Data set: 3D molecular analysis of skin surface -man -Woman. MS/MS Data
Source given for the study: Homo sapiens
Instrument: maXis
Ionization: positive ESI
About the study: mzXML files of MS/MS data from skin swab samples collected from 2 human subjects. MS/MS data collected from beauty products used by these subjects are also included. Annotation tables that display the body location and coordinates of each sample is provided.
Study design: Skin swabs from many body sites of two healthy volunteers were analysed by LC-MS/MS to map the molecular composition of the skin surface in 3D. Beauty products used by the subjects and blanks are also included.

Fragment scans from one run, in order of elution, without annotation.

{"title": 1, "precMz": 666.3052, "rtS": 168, "peak_list": [[412.421, 184], [414.096, 236], [467.068, 142], [469.829, 142], [511.979, 129], [539.515, 142], [551.298, 171], [569.313, 999], [570.318, 359], [572.322, 145], [603.127, 133], [605.034, 142], [634.501, 155], [649.256, 200]]}

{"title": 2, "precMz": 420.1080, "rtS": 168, "peak_list": [[201.001, 173], [227.069, 169], [235.983, 206], [251.075, 185], [275.173, 247], [340.182, 173], [341.074, 193], [369.138, 164], [379.029, 210], [379.141, 160], [384.913, 164], [387.968, 259], [417.090, 164], [420.104, 999]]}

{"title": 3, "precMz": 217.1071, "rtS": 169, "peak_list": [[102.014, 294], [115.009, 205], [119.019, 231], [129.027, 200], [130.021, 184], [142.082, 247], [153.025, 268], [157.086, 237], [158.155, 268], [176.958, 210], [180.144, 252], [200.156, 221], [215.095, 247], [217.103, 999]]}

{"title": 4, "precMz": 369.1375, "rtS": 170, "peak_list": [[161.132, 336], [177.165, 366], [242.985, 480], [268.856, 313], [269.182, 305], [307.821, 343], [309.139, 297], [318.158, 297], [318.660, 473], [329.669, 404], [339.976, 404], [362.153, 282], [367.279, 343], [369.137, 999]]}

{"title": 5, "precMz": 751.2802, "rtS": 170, "peak_list": [[115.005, 279], [333.910, 313], [360.882, 449], [375.921, 265], [384.948, 306], [452.977, 306], [483.828, 279], [550.833, 292], [591.366, 999], [592.354, 340], [626.965, 449], [638.668, 272], [706.653, 272], [715.296, 292]]}

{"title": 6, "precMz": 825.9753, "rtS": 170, "peak_list": [[465.449, 549], [478.233, 591], [574.688, 999], [638.934, 746], [652.119, 647], [658.884, 535], [682.198, 661], [691.889, 675], [736.503, 647], [757.451, 647], [767.936, 549], [777.987, 633], [794.390, 549], [823.158, 591]]}

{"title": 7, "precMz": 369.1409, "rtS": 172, "peak_list": [[113.054, 569], [318.162, 999], [318.195, 519], [318.670, 899], [323.170, 490], [323.223, 629], [329.185, 619], [341.232, 490], [347.053, 669], [348.846, 539], [349.106, 519], [349.132, 519], [358.689, 559], [366.132, 679]]}

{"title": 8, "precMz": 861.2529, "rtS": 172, "peak_list": [[271.151, 159], [309.128, 170], [375.203, 147], [399.878, 155], [445.247, 166], [487.266, 144], [536.815, 210], [639.342, 217], [727.910, 151], [741.295, 347], [760.312, 151], [774.223, 177], [846.209, 162], [861.246, 999]]}

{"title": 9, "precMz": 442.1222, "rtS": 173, "peak_list": [[142.937, 223], [296.988, 250], [323.080, 263], [329.904, 241], [331.177, 254], [351.214, 272], [391.152, 441], [391.656, 406], [392.143, 232], [396.111, 245], [406.234, 219], [431.115, 250], [438.092, 250], [442.117, 999]]}

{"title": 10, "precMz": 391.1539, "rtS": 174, "peak_list": [[142.006, 753], [142.930, 692], [149.022, 722], [231.029, 953], [255.925, 938], [262.038, 861], [317.060, 907], [340.684, 999], [356.961, 784], [362.126, 953], [375.963, 830], [382.025, 722], [389.187, 876], [389.651, 907]]}

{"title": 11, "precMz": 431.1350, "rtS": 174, "peak_list": [[241.906, 396], [337.691, 452], [340.181, 349], [340.674, 753], [341.185, 428], [350.964, 365], [381.699, 341], [391.142, 999], [392.464, 357], [396.004, 396], [406.282, 404], [412.906, 349], [419.132, 404], [429.246, 357]]}

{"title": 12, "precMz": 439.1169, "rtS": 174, "peak_list": [[302.908, 275], [326.997, 288], [340.174, 999], [340.681, 371], [341.185, 333], [348.170, 403], [380.149, 416], [381.151, 352], [381.827, 282], [388.135, 314], [391.146, 621], [392.142, 327], [411.985, 512], [439.116, 704]]}

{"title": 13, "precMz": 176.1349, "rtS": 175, "peak_list": [[97.989, 253], [106.990, 443], [128.927, 217], [131.001, 240], [133.978, 253], [140.102, 335], [158.001, 999], [158.080, 230], [165.004, 235], [165.055, 262], [165.990, 253], [168.995, 262], [174.079, 226], [174.110, 601]]}

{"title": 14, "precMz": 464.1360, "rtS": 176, "peak_list": [[185.928, 278], [363.196, 305], [378.159, 342], [378.243, 272], [390.877, 267], [403.667, 347], [413.159, 711], [413.655, 353], [414.157, 609], [414.663, 278], [426.936, 256], [452.143, 272], [462.140, 262], [464.131, 999]]}

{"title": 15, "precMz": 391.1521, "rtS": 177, "peak_list": [[149.023, 475], [177.117, 269], [251.040, 211], [276.042, 188], [301.922, 215], [309.153, 260], [340.181, 452], [340.680, 363], [345.661, 287], [354.233, 179], [372.134, 211], [389.093, 197], [389.132, 246], [391.147, 999]]}

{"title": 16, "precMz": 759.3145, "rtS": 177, "peak_list": [[145.895, 261], [307.033, 230], [409.026, 246], [423.219, 184], [442.761, 225], [562.602, 236], [614.911, 230], [639.377, 210], [660.069, 241], [667.086, 236], [675.453, 184], [713.120, 230], [717.820, 246], [759.310, 999]]}

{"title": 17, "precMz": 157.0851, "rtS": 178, "peak_list": [[96.074, 19], [97.965, 80], [106.989, 82], [112.957, 63], [113.966, 93], [116.982, 186], [118.941, 76], [123.940, 97], [125.021, 116], [125.962, 93], [138.959, 70], [139.996, 64], [141.095, 80], [157.082, 999]]}

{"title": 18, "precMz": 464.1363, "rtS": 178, "peak_list": [[146.013, 416], [321.009, 566], [328.969, 433], [363.191, 469], [384.736, 460], [413.159, 583], [413.657, 893], [414.163, 999], [415.186, 398], [417.240, 442], [418.147, 469], [421.420, 398], [437.726, 442], [443.129, 398]]}

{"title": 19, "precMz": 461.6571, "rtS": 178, "peak_list": [[312.981, 438], [329.120, 428], [361.392, 476], [362.192, 999], [362.687, 875], [373.382, 476], [384.211, 457], [408.893, 561], [413.165, 666], [413.662, 818], [413.853, 476], [414.160, 428], [415.660, 799], [418.492, 428]]}

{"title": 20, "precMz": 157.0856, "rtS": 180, "peak_list": [[97.965, 677], [100.956, 580], [106.944, 596], [106.990, 903], [107.994, 806], [112.953, 596], [115.963, 999], [116.974, 726], [117.041, 806], [128.975, 726], [134.984, 693], [139.958, 726], [141.968, 838]]}

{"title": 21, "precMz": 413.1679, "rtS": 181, "peak_list": [[198.894, 263], [267.884, 277], [295.193, 331], [354.248, 378], [362.189, 999], [362.690, 520], [363.191, 371], [369.188, 317], [372.963, 506], [373.183, 270], [388.893, 277], [392.283, 391], [410.141, 324], [411.157, 364]]}

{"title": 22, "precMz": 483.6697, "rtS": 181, "peak_list": [[243.118, 141], [310.059, 190], [384.202, 587], [384.425, 152], [384.704, 447], [395.691, 154], [414.160, 149], [424.184, 141], [424.715, 154], [432.662, 135], [435.173, 999], [435.669, 674], [436.180, 154], [437.655, 154]]}

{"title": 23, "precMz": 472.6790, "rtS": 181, "peak_list": [[97.995, 480], [145.079, 471], [254.139, 416], [276.154, 400], [321.936, 456], [335.176, 431], [381.721, 719], [391.987, 408], [395.224, 448], [422.700, 536], [430.190, 431], [432.157, 440], [435.176, 999], [465.148, 400]]}

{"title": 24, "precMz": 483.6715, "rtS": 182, "peak_list": [[139.048, 138], [177.106, 141], [384.204, 480], [384.706, 372], [385.198, 141], [403.738, 136], [406.732, 193], [424.679, 141], [435.174, 999], [436.665, 144], [443.155, 144], [443.653, 149], [454.536, 130], [466.028, 128]]}

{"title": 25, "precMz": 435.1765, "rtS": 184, "peak_list": [[156.991, 126], [233.069, 121], [243.127, 121], [358.011, 175], [384.206, 437], [384.704, 208], [385.205, 326], [385.705, 146], [389.714, 177], [393.186, 118], [404.231, 139], [425.700, 151], [432.166, 116], [435.173, 999]]}

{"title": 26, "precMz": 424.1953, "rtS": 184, "peak_list": [[174.074, 209], [341.093, 201], [359.213, 234], [362.873, 209], [373.209, 368], [373.712, 230], [373.887, 230], [381.724, 234], [382.234, 238], [382.726, 205], [384.206, 999], [384.701, 234], [385.203, 255], [387.251, 238]]}

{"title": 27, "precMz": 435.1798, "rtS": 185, "peak_list": [[283.262, 251], [313.196, 251], [339.342, 256], [384.206, 733], [384.707, 839], [385.201, 336], [385.233, 331], [385.714, 391], [395.226, 381], [395.737, 281], [420.216, 236], [423.117, 241], [432.172, 557], [435.177, 999]]}

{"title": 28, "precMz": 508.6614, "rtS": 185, "peak_list": [[313.133, 270], [376.048, 317], [402.664, 282], [426.690, 335], [426.756, 329], [457.191, 999], [457.694, 576], [458.194, 470], [458.678, 353], [462.157, 376], [465.698, 270], [467.809, 270], [477.229, 288], [505.157, 353]]}

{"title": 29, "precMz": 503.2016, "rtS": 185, "peak_list": [[406.221, 999], [406.721, 190], [411.262, 177], [414.201, 190], [422.193, 213], [444.233, 197], [446.693, 246], [446.723, 177], [454.676, 187], [455.161, 183], [457.189, 950], [457.688, 449], [458.182, 210], [465.187, 180]]}

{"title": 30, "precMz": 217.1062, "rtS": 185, "peak_list": [[127.041, 193], [130.969, 144], [131.001, 95], [137.962, 164], [157.085, 180], [163.073, 151], [165.040, 183], [183.142, 147], [215.053, 121], [215.091, 177], [215.132, 206], [217.105, 999]]}

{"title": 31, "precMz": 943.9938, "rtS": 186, "peak_list": [[125.028, 151], [428.768, 139], [472.909, 127], [530.669, 115], [607.489, 118], [630.932, 127], [679.229, 127], [683.920, 124], [744.854, 151], [746.815, 168], [790.402, 130], [860.760, 121], [899.082, 145], [943.988, 999]]}

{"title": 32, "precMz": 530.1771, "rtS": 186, "peak_list": [[133.086, 245], [273.989, 227], [338.071, 303], [428.228, 227], [433.072, 227], [476.729, 245], [479.135, 227], [479.198, 999], [479.702, 562], [480.221, 268], [480.703, 259], [484.187, 285], [485.160, 223], [530.172, 722]]}

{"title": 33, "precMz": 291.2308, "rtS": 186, "peak_list": [[102.089, 266], [116.104, 578], [134.126, 279], [142.118, 260], [160.134, 999], [197.175, 318], [232.038, 266], [245.984, 324], [248.020, 208], [267.950, 402], [273.219, 260], [280.103, 292], [289.126, 266], [289.210, 830]]}

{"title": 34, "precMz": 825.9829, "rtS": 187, "peak_list": [[318.163, 158], [321.248, 141], [412.947, 134], [449.017, 179], [473.974, 130], [559.690, 179], [618.747, 127], [710.106, 137], [717.906, 130], [742.558, 148], [769.889, 196], [779.570, 137], [820.500, 151], [825.976, 999]]}

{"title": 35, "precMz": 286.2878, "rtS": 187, "peak_list": [[142.085, 765], [146.117, 765], [158.962, 649], [160.128, 699], [160.877, 765], [222.924, 749], [226.992, 832], [228.009, 866], [239.145, 616], [256.263, 682], [267.146, 999], [268.262, 716], [271.203, 749], [284.298, 749]]}

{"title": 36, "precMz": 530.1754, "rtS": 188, "peak_list": [[157.080, 160], [422.712, 113], [447.757, 111], [448.267, 113], [478.999, 119], [479.199, 999], [479.696, 264], [480.202, 381], [480.698, 168], [484.183, 113], [519.688, 178], [527.164, 166], [527.662, 121], [530.174, 667]]}

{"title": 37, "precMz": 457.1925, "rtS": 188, "peak_list": [[133.086, 296], [163.027, 324], [241.950, 344], [353.997, 420], [384.253, 344], [406.217, 999], [406.724, 765], [407.221, 331], [407.727, 386], [408.257, 393], [413.153, 317], [417.740, 351], [455.169, 310], [455.674, 310]]}

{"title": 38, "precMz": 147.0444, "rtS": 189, "peak_list": [[91.056, 82], [103.054, 75], [107.067, 75], [110.973, 67], [116.970, 65], [122.064, 85], [123.053, 67], [123.965, 77], [124.033, 66], [126.960, 60], [130.007, 60], [131.957, 62], [141.145, 75], [147.042, 999]]}

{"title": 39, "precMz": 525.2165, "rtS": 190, "peak_list": [[415.380, 452], [428.234, 879], [429.232, 555], [437.776, 470], [439.253, 444], [444.198, 529], [445.738, 435], [447.746, 478], [471.214, 444], [479.204, 999], [479.700, 470], [496.209, 470], [502.487, 487], [523.239, 555]]}

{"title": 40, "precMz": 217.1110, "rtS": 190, "peak_list": [[104.005, 384], [131.968, 864], [153.091, 288], [171.099, 615], [187.034, 845], [198.013, 672], [215.097, 864], [215.184, 999]]}

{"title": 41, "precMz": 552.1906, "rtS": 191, "peak_list": [[286.995, 333], [441.234, 264], [451.749, 264], [501.212, 999], [501.255, 504], [501.714, 886], [502.216, 519], [502.710, 397], [503.206, 264], [517.993, 274], [528.160, 264], [531.164, 294], [531.200, 299], [550.174, 392]]}

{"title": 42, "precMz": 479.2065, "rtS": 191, "peak_list": [[233.848, 398], [237.023, 378], [261.156, 317], [375.203, 398], [406.258, 405], [415.206, 317], [428.227, 999], [428.267, 351], [428.732, 770], [457.975, 358], [458.946, 338], [476.203, 675], [476.694, 574], [479.203, 648]]}

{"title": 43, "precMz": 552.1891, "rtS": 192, "peak_list": [[167.990, 614], [233.069, 562], [319.026, 562], [470.299, 573], [472.254, 853], [472.759, 832], [492.723, 624], [501.208, 926], [502.222, 999], [506.698, 583], [526.992, 697], [529.491, 656], [533.505, 552], [546.782, 614]]}

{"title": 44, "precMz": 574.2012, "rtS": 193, "peak_list": [[202.989, 179], [414.189, 148], [429.023, 200], [483.758, 166], [514.720, 170], [523.228, 687], [523.725, 660], [523.925, 151], [524.226, 351], [534.204, 179], [538.698, 170], [571.682, 366], [572.210, 151], [574.195, 999]]}

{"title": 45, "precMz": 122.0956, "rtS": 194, "peak_list": [[100.022, 175], [102.030, 214], [107.070, 236], [122.094, 999]]}

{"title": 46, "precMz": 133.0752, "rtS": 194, "peak_list": [[107.082, 205], [113.940, 111], [113.960, 606], [133.075, 999]]}

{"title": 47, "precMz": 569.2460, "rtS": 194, "peak_list": [[133.084, 426], [463.245, 372], [470.774, 366], [471.793, 353], [472.262, 999], [472.752, 579], [473.259, 378], [474.269, 366], [512.233, 500], [520.721, 560], [523.226, 798], [523.723, 828], [552.716, 353], [563.708, 347]]}

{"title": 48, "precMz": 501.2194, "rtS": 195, "peak_list": [[107.969, 306], [177.109, 306], [262.006, 299], [305.953, 401], [317.202, 360], [342.859, 353], [450.241, 999], [450.748, 754], [451.119, 258], [451.241, 394], [459.223, 387], [460.205, 374], [470.558, 320], [484.235, 415]]}

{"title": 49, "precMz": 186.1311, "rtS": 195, "peak_list": [[119.084, 622], [122.970, 387], [125.984, 377], [141.959, 357], [143.962, 550], [143.990, 408], [149.956, 377], [152.949, 459], [154.053, 652], [159.970, 489], [163.111, 999], [167.071, 520], [169.029, 408], [186.129, 469]]}

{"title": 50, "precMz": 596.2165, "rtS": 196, "peak_list": [[409.098, 251], [495.292, 289], [495.793, 341], [511.911, 308], [516.799, 241], [536.248, 279], [536.723, 237], [545.242, 450], [545.749, 999], [546.253, 284], [546.754, 260], [551.762, 294], [562.093, 232], [593.196, 355]]}

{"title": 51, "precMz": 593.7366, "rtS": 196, "peak_list": [[158.085, 175], [494.266, 625], [507.504, 196], [514.738, 189], [533.735, 192], [534.239, 360], [535.248, 192], [536.228, 182], [542.732, 192], [544.797, 203], [545.243, 999], [545.745, 419], [546.238, 192], [555.728, 185]]}

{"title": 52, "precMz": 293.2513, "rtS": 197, "peak_list": [[102.086, 554], [140.111, 574], [157.076, 376], [158.090, 356], [158.118, 485], [160.128, 465], [161.140, 525], [187.909, 465], [211.986, 999], [212.981, 376], [217.077, 435], [273.221, 544], [277.289, 495], [278.055, 425]]}

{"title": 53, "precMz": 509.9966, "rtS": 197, "peak_list": [[102.072, 354], [133.081, 354], [320.036, 443], [444.861, 387], [446.916, 362], [461.768, 370], [463.270, 395], [469.238, 354], [470.274, 717], [470.791, 435], [472.253, 999], [472.766, 435], [479.692, 362], [508.164, 395]]}

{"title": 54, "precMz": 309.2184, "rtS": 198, "peak_list": [[126.049, 284], [142.938, 315], [147.143, 361], [185.067, 307], [206.148, 384], [221.814, 361], [231.042, 392], [233.982, 438], [245.964, 315], [246.952, 300], [252.208, 353], [285.050, 330], [307.225, 277], [309.215, 999]]}

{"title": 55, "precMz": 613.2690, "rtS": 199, "peak_list": [[193.064, 338], [319.923, 361], [446.369, 384], [514.304, 369], [516.279, 999], [516.778, 415], [518.297, 384], [518.360, 446], [564.241, 377], [565.766, 361], [567.255, 938], [567.748, 684], [567.788, 461], [611.359, 423]]}

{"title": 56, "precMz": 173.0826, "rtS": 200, "peak_list": [[98.095, 382], [103.072, 676], [112.113, 764], [125.982, 676], [130.003, 412], [130.019, 588], [131.996, 309], [146.112, 617], [152.059, 999], [154.053, 118], [154.966, 603], [156.098, 676], [158.120, 426], [159.100, 632]]}

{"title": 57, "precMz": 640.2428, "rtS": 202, "peak_list": [[323.893, 460], [434.112, 375], [464.839, 390], [495.425, 437], [519.149, 453], [525.420, 351], [539.802, 515], [580.260, 421], [589.254, 976], [589.769, 367], [590.779, 429], [594.251, 359], [637.733, 421], [640.239, 999]]}

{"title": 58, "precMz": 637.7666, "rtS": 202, "peak_list": [[288.835, 299], [432.385, 350], [484.954, 343], [538.292, 401], [539.280, 335], [557.846, 335], [578.265, 387], [578.794, 365], [586.747, 350], [588.286, 372], [589.269, 532], [589.768, 999], [594.242, 357], [634.285, 328]]}

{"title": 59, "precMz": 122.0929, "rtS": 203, "peak_list": [[107.070, 208], [122.094, 999]]}

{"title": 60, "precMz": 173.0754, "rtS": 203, "peak_list": [[107.008, 433], [114.015, 444], [131.996, 588], [132.964, 400], [143.073, 122], [144.060, 544], [153.958, 466], [156.098, 211], [157.998, 311], [158.123, 721], [173.078, 999]]}

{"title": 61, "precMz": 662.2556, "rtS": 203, "peak_list": [[372.933, 308], [412.874, 390], [435.178, 308], [465.869, 376], [562.117, 315], [564.242, 342], [579.018, 308], [600.096, 397], [611.281, 999], [611.771, 397], [612.278, 294], [642.289, 370], [653.776, 404], [662.248, 561]]}

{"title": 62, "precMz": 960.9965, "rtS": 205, "peak_list": [[157.081, 835], [315.168, 762], [410.415, 799], [526.949, 672], [536.746, 799], [622.434, 872], [659.237, 799], [677.990, 781], [679.810, 817], [741.783, 744], [791.085, 708], [888.973, 999], [899.010, 835], [928.542, 817]]}

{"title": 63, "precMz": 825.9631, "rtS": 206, "peak_list": [[355.906, 380], [362.778, 234], [377.899, 251], [476.829, 263], [498.815, 298], [575.695, 327], [581.947, 257], [617.827, 292], [635.825, 245], [688.638, 251], [709.322, 269], [764.818, 234], [773.554, 245], [825.967, 999]]}

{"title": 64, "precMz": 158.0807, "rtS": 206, "peak_list": [[96.084, 594], [106.994, 999], [111.078, 607], [116.974, 689], [125.097, 904], [128.950, 621], [128.973, 621], [141.966, 567], [145.075, 553], [158.083, 553]]}

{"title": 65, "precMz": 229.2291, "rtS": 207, "peak_list": [[105.072, 193], [118.939, 131], [124.122, 169], [127.077, 158], [128.950, 134], [128.982, 155], [143.946, 140], [158.962, 169], [169.026, 166], [178.029, 131], [184.171, 654], [193.963, 152], [207.132, 178], [229.228, 999]]}

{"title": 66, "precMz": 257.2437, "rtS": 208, "peak_list": [[115.077, 745], [153.008, 539], [195.171, 840], [197.046, 508], [198.970, 206], [219.211, 603], [221.104, 825], [237.179, 729], [242.182, 999], [255.156, 603], [255.267, 523]]}

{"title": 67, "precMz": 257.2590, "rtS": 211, "peak_list": [[78.077, 809], [101.064, 706], [111.116, 672], [158.085, 896], [172.971, 758], [183.005, 999], [198.017, 775], [215.013, 689], [219.187, 586], [225.857, 586], [239.142, 809], [240.973, 758], [241.211, 844], [255.175, 723]]}

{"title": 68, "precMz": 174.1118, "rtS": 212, "peak_list": [[107.004, 483], [109.976, 483], [113.964, 696], [116.974, 584], [130.121, 999], [131.925, 494], [132.005, 651], [138.121, 494], [147.967, 460], [148.096, 561], [156.956, 561], [158.115, 853], [172.145, 516], [174.114, 617]]}

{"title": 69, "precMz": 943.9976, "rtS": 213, "peak_list": [[136.006, 107], [252.028, 90], [469.945, 96], [526.917, 77], [645.793, 73], [663.217, 78], [690.084, 84], [692.836, 121], [706.024, 103], [748.415, 117], [806.951, 84], [902.748, 103], [942.027, 109], [943.993, 999]]}

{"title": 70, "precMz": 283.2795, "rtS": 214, "peak_list": [[135.118, 737], [157.081, 884], [157.116, 868], [161.084, 884], [198.089, 557], [219.190, 639], [223.031, 999], [239.145, 704], [249.218, 606], [255.156, 491], [265.149, 508], [265.258, 622], [270.002, 590], [281.150, 459]]}

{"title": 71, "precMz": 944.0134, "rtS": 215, "peak_list": [[380.902, 732], [484.244, 843], [512.835, 999], [540.963, 821], [571.059, 754], [725.716, 821], [787.166, 799], [799.479, 955], [806.923, 799], [808.405, 910], [832.846, 777], [843.601, 955], [848.898, 910], [911.877, 843]]}

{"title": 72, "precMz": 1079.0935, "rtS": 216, "peak_list": [[157.081, 999], [157.111, 127], [159.052, 115], [357.898, 106], [415.920, 109], [421.049, 118], [443.800, 148], [637.185, 136], [649.916, 133], [718.882, 130], [893.750, 136], [911.072, 133], [919.868, 136], [972.792, 193]]}

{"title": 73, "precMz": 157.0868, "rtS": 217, "peak_list": [[95.972, 70], [97.991, 135], [107.992, 67], [116.976, 376], [137.059, 114], [138.983, 65], [140.952, 102], [141.015, 123], [149.061, 86], [157.083, 999]]}

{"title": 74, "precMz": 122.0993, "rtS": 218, "peak_list": [[93.067, 999], [103.050, 895], [103.969, 791], [120.011, 978]]}

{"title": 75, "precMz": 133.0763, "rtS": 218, "peak_list": [[110.967, 250], [111.965, 233], [113.035, 261], [113.959, 272], [117.041, 205], [119.052, 305], [131.115, 211], [133.074, 999]]}

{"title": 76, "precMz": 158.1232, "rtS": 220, "peak_list": [[95.968, 500], [97.059, 605], [106.986, 999], [138.962, 368], [140.946, 473], [141.963, 670]]}

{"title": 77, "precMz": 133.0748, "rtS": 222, "peak_list": [[112.957, 209], [113.960, 466], [114.087, 230], [114.960, 183], [118.053, 267], [118.958, 183], [120.076, 303], [131.153, 230], [133.073, 999]]}

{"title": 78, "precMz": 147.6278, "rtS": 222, "peak_list": [[111.097, 247], [115.024, 311], [120.105, 317], [121.968, 236], [123.007, 365], [128.948, 242], [129.111, 999], [130.007, 231], [131.007, 258], [132.005, 242], [132.068, 269], [133.957, 220], [136.961, 349], [138.117, 306]]}

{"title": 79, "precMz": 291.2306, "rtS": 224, "peak_list": [[140.064, 487], [141.069, 575], [146.112, 500], [160.130, 999], [161.134, 649], [180.895, 562], [234.003, 749], [248.936, 587], [249.894, 500], [266.090, 637], [271.020, 649], [271.062, 637], [279.890, 637], [289.212, 512]]}

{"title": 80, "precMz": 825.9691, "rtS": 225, "peak_list": [[217.083, 275], [341.199, 251], [430.987, 216], [475.934, 269], [490.918, 263], [608.229, 304], [684.768, 234], [697.921, 275], [703.779, 216], [749.912, 321], [762.168, 251], [779.736, 280], [822.020, 368], [825.960, 999]]}

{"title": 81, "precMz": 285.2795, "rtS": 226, "peak_list": [[97.102, 347], [98.986, 376], [107.969, 300], [149.003, 194], [161.117, 370], [206.992, 135], [225.053, 317], [244.059, 159], [247.065, 247], [262.032, 65], [265.246, 65], [267.129, 253], [283.162, 217], [285.277, 999]]}

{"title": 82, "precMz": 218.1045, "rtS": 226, "peak_list": [[154.992, 773], [160.993, 709], [173.013, 999]]}

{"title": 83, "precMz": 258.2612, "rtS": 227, "peak_list": [[156.984, 999], [159.100, 316], [160.043, 648], [169.026, 841], [199.023, 491], [214.977, 280], [228.872, 614], [235.036, 964], [239.152, 859], [247.049, 877], [256.151, 964]]}

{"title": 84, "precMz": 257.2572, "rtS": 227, "peak_list": [[134.961, 851], [164.902, 758], [173.002, 777], [173.141, 740], [193.000, 703], [196.962, 777], [213.917, 796], [217.039, 999], [224.054, 888], [229.210, 740], [239.145, 703], [240.880, 888], [243.994, 925], [255.038, 906]]}

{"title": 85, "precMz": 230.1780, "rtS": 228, "peak_list": [[141.157, 615], [146.057, 577], [164.918, 692], [165.125, 577], [166.162, 980], [170.016, 788], [186.955, 922], [187.141, 960], [205.130, 730], [212.163, 999], [213.170, 903], [225.038, 826], [227.937, 788], [230.178, 788]]}

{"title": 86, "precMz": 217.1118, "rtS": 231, "peak_list": [[75.011, 590], [105.043, 712], [133.960, 727], [157.086, 575], [174.989, 560], [176.953, 575], [177.955, 833], [178.976, 636], [183.999, 999], [191.009, 923], [194.937, 651], [200.953, 484], [204.930, 484], [215.088, 636]]}

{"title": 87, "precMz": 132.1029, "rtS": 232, "peak_list": [[92.050, 490], [103.953, 430], [105.914, 190], [106.063, 90], [111.965, 420], [113.965, 999], [115.148, 180], [116.927, 380], [117.041, 639], [118.052, 819], [130.007, 509], [130.046, 539], [130.157, 270], [132.101, 460]]}

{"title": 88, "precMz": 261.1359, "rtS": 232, "peak_list": [[173.039, 705], [174.989, 632], [177.955, 691], [183.050, 661], [191.031, 646], [203.063, 720], [210.029, 646], [216.986, 558], [219.017, 793], [222.948, 529], [237.964, 617], [240.025, 999], [244.044, 999], [259.112, 720]]}

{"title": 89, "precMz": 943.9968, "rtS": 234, "peak_list": [[491.174, 191], [506.250, 191], [554.927, 203], [630.827, 223], [645.429, 195], [688.867, 155], [691.052, 183], [715.589, 175], [755.831, 195], [845.267, 207], [907.406, 215], [914.137, 183], [941.825, 191], [944.003, 999]]}

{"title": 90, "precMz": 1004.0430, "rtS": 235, "peak_list": [[152.052, 298], [287.174, 320], [334.718, 370], [364.907, 230], [734.345, 314], [761.432, 219], [798.596, 286], [879.778, 241], [910.958, 225], [918.758, 236], [924.303, 230], [943.986, 999], [944.991, 382], [965.797, 225]]}

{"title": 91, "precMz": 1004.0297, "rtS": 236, "peak_list": [[300.192, 223], [541.486, 223], [551.922, 204], [590.987, 216], [747.958, 248], [775.736, 325], [796.989, 280], [834.167, 204], [844.405, 255], [853.077, 210], [943.991, 999], [945.008, 274], [945.993, 248], [951.026, 223]]}
